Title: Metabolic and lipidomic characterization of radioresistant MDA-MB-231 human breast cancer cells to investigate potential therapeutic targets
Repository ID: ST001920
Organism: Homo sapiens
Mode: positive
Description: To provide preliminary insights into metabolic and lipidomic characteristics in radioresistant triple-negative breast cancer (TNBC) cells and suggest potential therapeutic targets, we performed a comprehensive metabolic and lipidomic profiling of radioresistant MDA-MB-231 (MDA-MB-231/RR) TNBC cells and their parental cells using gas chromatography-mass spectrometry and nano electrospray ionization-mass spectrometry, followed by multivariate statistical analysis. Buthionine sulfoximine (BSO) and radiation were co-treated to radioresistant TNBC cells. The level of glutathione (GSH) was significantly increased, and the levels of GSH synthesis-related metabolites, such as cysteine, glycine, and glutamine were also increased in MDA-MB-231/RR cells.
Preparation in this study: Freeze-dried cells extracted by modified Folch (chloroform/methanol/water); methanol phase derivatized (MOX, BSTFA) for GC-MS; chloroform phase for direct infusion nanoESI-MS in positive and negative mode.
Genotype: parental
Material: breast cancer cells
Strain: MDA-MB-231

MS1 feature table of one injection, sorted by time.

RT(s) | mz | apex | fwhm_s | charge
15 | 766.4 | 1.8e4 | 6 | -
15 | 1033.7 | 1.7e4 | 5 | -
15 | 734.6 | 3.6e4 | 7 | 1
15 | 817.6 | 3.3e4 | 13 | -
15 | 814.6 | 2.1e4 | 6 | -
15 | 531.8 | 2.1e4 | 3 | -
15 | 537.1 | 1.9e4 | 9 | -
15 | 825.2 | 1.8e4 | 1 | -
15 | 1033.3 | 1.8e4 | 2 | -
15 | 759.7 | 3.7e4 | 2 | -
15 | 835.2 | 1.9e4 | 3 | -
15 | 522.6 | 1.7e4 | 6 | -
15 | 607.7 | 1.7e4 | 2 | -
15 | 810.0 | 1.7e4 | 2 | -
15 | 1168.8 | 1.7e4 | 6 | -
16 | 592.8 | 2.7e4 | 18 | -
16 | 744.4 | 2.3e4 | 5 | 1
16 | 593.0 | 2.2e4 | 3 | -
16 | 1043.3 | 2.0e4 | 1 | -
16 | 592.4 | 1.9e4 | 1 | -
16 | 746.5 | 3.6e4 | 5 | 1
16 | 687.3 | 2.5e4 | 5 | -
16 | 987.3 | 2.5e4 | 1 | -
16 | 684.0 | 2.4e4 | 4 | -
16 | 1008.8 | 2.4e4 | 2 | -
16 | 1041.6 | 2.2e4 | 1 | -
16 | 833.6 | 2.1e4 | 3 | -
16 | 1031.5 | 1.8e4 | 1 | -
16 | 564.7 | 1.7e4 | 1 | -
16 | 795.7 | 2.4e4 | 9 | -
16 | 1036.3 | 3.5e4 | 2 | -
16 | 611.0 | 3.5e4 | 7 | 1
16 | 576.6 | 2.8e4 | 13 | -
16 | 584.9 | 2.4e4 | 6 | 1
16 | 774.6 | 2.3e4 | 9 | -
16 | 616.9 | 2.1e4 | 9 | -
16 | 592.1 | 2.0e4 | 8 | -
16 | 1072.1 | 1.7e4 | 4 | -
16 | 1043.0 | 1.7e4 | 6 | -
16 | 782.6 | 2.5e4 | 5 | -
16 | 842.2 | 2.1e4 | 2 | -
16 | 824.2 | 2.1e4 | 11 | -
16 | 735.5 | 1.9e4 | 6 | 1
16 | 824.5 | 1.9e4 | 6 | -
16 | 986.0 | 1.7e4 | 2 | -
16 | 613.1 | 2.2e4 | 9 | -
16 | 748.0 | 1.7e4 | 4 | -
16 | 1168.5 | 2.5e4 | 12 | 1
16 | 774.7 | 2.4e4 | 8 | -
16 | 794.3 | 1.9e4 | 3 | -
16 | 579.8 | 1.9e4 | 7 | -
16 | 703.6 | 2.4e4 | 5 | -
16 | 826.5 | 2.0e4 | 7 | -
16 | 757.7 | 1.8e4 | 2 | -
17 | 758.1 | 3.3e4 | 4 | -
17 | 508.0 | 2.6e4 | 1 | -
17 | 1035.5 | 2.5e4 | 4 | -
17 | 1014.5 | 2.4e4 | 5 | 1
17 | 826.1 | 2.2e4 | 5 | -
17 | 944.2 | 1.9e4 | 2 | -
17 | 614.7 | 1.9e4 | 12 | -
17 | 812.5 | 1.8e4 | 1 | -
17 | 676.4 | 1.7e4 | 7 | -
17 | 612.0 | 2.4e4 | 4 | 1
17 | 833.0 | 2.3e4 | 4 | -
17 | 896.8 | 2.1e4 | 5 | 1
17 | 623.0 | 2.0e4 | 6 | -
17 | 831.7 | 1.8e4 | 4 | -
17 | 577.8 | 3.0e4 | 6 | -
17 | 817.0 | 2.9e4 | 12 | -
17 | 895.4 | 2.8e4 | 5 | -
17 | 1041.3 | 2.0e4 | 3 | -
17 | 763.4 | 1.8e4 | 1 | -
17 | 808.5 | 3.2e4 | 3 | -
17 | 798.5 | 2.4e4 | 4 | -
17 | 1042.1 | 2.2e4 | 6 | -
17 | 615.0 | 2.1e4 | 9 | -
17 | 985.3 | 2.5e4 | 7 | -
17 | 703.1 | 2.0e4 | 2 | -
17 | 608.1 | 1.9e4 | 5 | -
17 | 595.8 | 3.0e4 | 5 | -
17 | 768.4 | 2.7e4 | 5 | -
17 | 707.5 | 1.8e4 | 2 | -
17 | 895.8 | 3.2e4 | 16 | -
17 | 576.6 | 3.0e4 | 15 | -
17 | 721.1 | 1.9e4 | 1 | -
17 | 945.3 | 1.9e4 | 3 | -
17 | 721.7 | 2.6e4 | 3 | -
17 | 537.2 | 2.3e4 | 3 | -
18 | 734.6 | 3.4e4 | 5 | -
18 | 579.1 | 3.1e4 | 3 | -
18 | 576.6 | 2.5e4 | 15 | -
18 | 783.5 | 2.4e4 | 9 | -
18 | 627.0 | 2.1e4 | 6 | -
18 | 812.5 | 2.1e4 | 18 | -
18 | 775.3 | 2.1e4 | 8 | -
18 | 759.5 | 3.1e4 | 4 | -
18 | 799.9 | 2.9e4 | 2 | -
18 | 598.8 | 2.2e4 | 3 | -
18 | 580.8 | 1.8e4 | 1 | -
18 | 772.6 | 1.8e4 | 2 | -
18 | 640.2 | 1.7e4 | 3 | -
18 | 532.3 | 2.5e4 | 4 | -
18 | 688.2 | 2.1e4 | 9 | -
18 | 770.4 | 2.3e4 | 3 | -
18 | 504.6 | 2.0e4 | 3 | -
18 | 769.6 | 1.8e4 | 2 | -
18 | 805.6 | 2.2e4 | 2 | -
18 | 685.0 | 2.1e4 | 6 | -
18 | 1039.7 | 1.8e4 | 8 | -
18 | 593.7 | 2.3e4 | 9 | -
18 | 780.5 | 1.9e4 | 4 | -
18 | 1032.0 | 1.8e4 | 2 | -
18 | 612.5 | 1.7e4 | 4 | -
18 | 790.5 | 2.7e4 | 13 | -
18 | 814.8 | 2.6e4 | 17 | -
18 | 744.5 | 2.1e4 | 4 | -
18 | 1037.6 | 2.0e4 | 7 | -
18 | 684.7 | 1.8e4 | 1 | -
18 | 1039.0 | 1.8e4 | 2 | -
18 | 600.1 | 1.7e4 | 4 | -
18 | 782.7 | 3.2e4 | 4 | -
18 | 684.1 | 2.6e4 | 4 | -
18 | 796.8 | 2.3e4 | 6 | -
18 | 790.6 | 1.9e4 | 1 | 1
18 | 599.0 | 1.7e4 | 4 | -
19 | 733.2 | 2.5e4 | 5 | -
19 | 508.7 | 2.3e4 | 8 | -
19 | 813.5 | 2.2e4 | 5 | -
19 | 806.4 | 2.2e4 | 10 | -
19 | 703.7 | 1.9e4 | 1 | -
19 | 707.6 | 1.8e4 | 3 | -
19 | 944.4 | 1.8e4 | 5 | -
19 | 718.4 | 2.6e4 | 5 | -
19 | 795.4 | 2.6e4 | 5 | -
19 | 834.2 | 1.8e4 | 5 | -
19 | 754.4 | 1.8e4 | 4 | -
19 | 943.8 | 1.7e4 | 10 | -
19 | 586.2 | 1.7e4 | 5 | -
19 | 820.6 | 2.9e4 | 5 | 1
19 | 808.3 | 2.5e4 | 4 | -
19 | 747.6 | 2.0e4 | 5 | -
19 | 797.6 | 1.9e4 | 3 | -
19 | 1061.2 | 1.8e4 | 3 | -
19 | 775.6 | 1.7e4 | 5 | -
19 | 504.6 | 1.7e4 | 5 | -
19 | 811.5 | 1.9e4 | 9 | -
19 | 766.3 | 1.8e4 | 4 | -
19 | 796.9 | 1.7e4 | 0 | -
19 | 535.1 | 1.7e4 | 5 | -
19 | 798.8 | 1.8e4 | 6 | -
19 | 895.9 | 3.3e4 | 5 | 1
19 | 821.0 | 3.0e4 | 12 | -
19 | 706.5 | 2.8e4 | 6 | -
19 | 564.1 | 2.6e4 | 8 | -
19 | 677.3 | 1.9e4 | 3 | -
19 | 668.1 | 1.9e4 | 4 | -
19 | 822.9 | 1.8e4 | 3 | -
19 | 1056.3 | 1.8e4 | 2 | 1
19 | 1070.2 | 1.7e4 | 9 | -
19 | 759.2 | 3.6e4 | 8 | -
19 | 817.4 | 2.7e4 | 4 | -
19 | 685.2 | 2.5e4 | 6 | -
19 | 810.6 | 2.3e4 | 6 | -
19 | 671.0 | 1.9e4 | 5 | -
19 | 1071.7 | 1.7e4 | 1 | -
19 | 680.1 | 1.7e4 | 6 | -
19 | 800.1 | 3.0e4 | 1 | -
19 | 532.1 | 2.9e4 | 2 | -
19 | 626.8 | 2.2e4 | 8 | -
19 | 687.9 | 2.1e4 | 7 | -
19 | 1043.9 | 1.9e4 | 10 | -
19 | 835.6 | 1.9e4 | 5 | -
19 | 733.5 | 3.0e4 | 7 | -
19 | 594.0 | 2.7e4 | 5 | -
19 | 825.2 | 2.4e4 | 3 | -
19 | 985.9 | 1.9e4 | 3 | 1
19 | 1086.1 | 1.8e4 | 1 | -
19 | 562.4 | 1.8e4 | 1 | -
19 | 625.3 | 1.8e4 | 8 | -
20 | 703.5 | 2.2e4 | 3 | -
20 | 769.4 | 2.1e4 | 4 | -
20 | 773.4 | 2.0e4 | 6 | -
20 | 746.6 | 3.5e4 | 4 | -
20 | 608.8 | 2.9e4 | 6 | -
20 | 985.4 | 2.9e4 | 4 | -
20 | 1035.8 | 2.6e4 | 5 | -
20 | 706.7 | 2.5e4 | 1 | -
20 | 523.0 | 1.7e4 | 3 | -
20 | 815.0 | 2.4e4 | 10 | -
20 | 746.3 | 2.0e4 | 2 | -
20 | 790.0 | 1.9e4 | 1 | -
20 | 532.0 | 2.4e4 | 3 | -
20 | 1033.3 | 2.3e4 | 4 | -
20 | 811.9 | 2.1e4 | 10 | 1
20 | 945.1 | 2.1e4 | 2 | -
20 | 671.4 | 2.0e4 | 7 | -
20 | 1069.9 | 1.9e4 | 2 | -
20 | 806.1 | 1.7e4 | 5 | -
20 | 1169.3 | 1.7e4 | 6 | 1
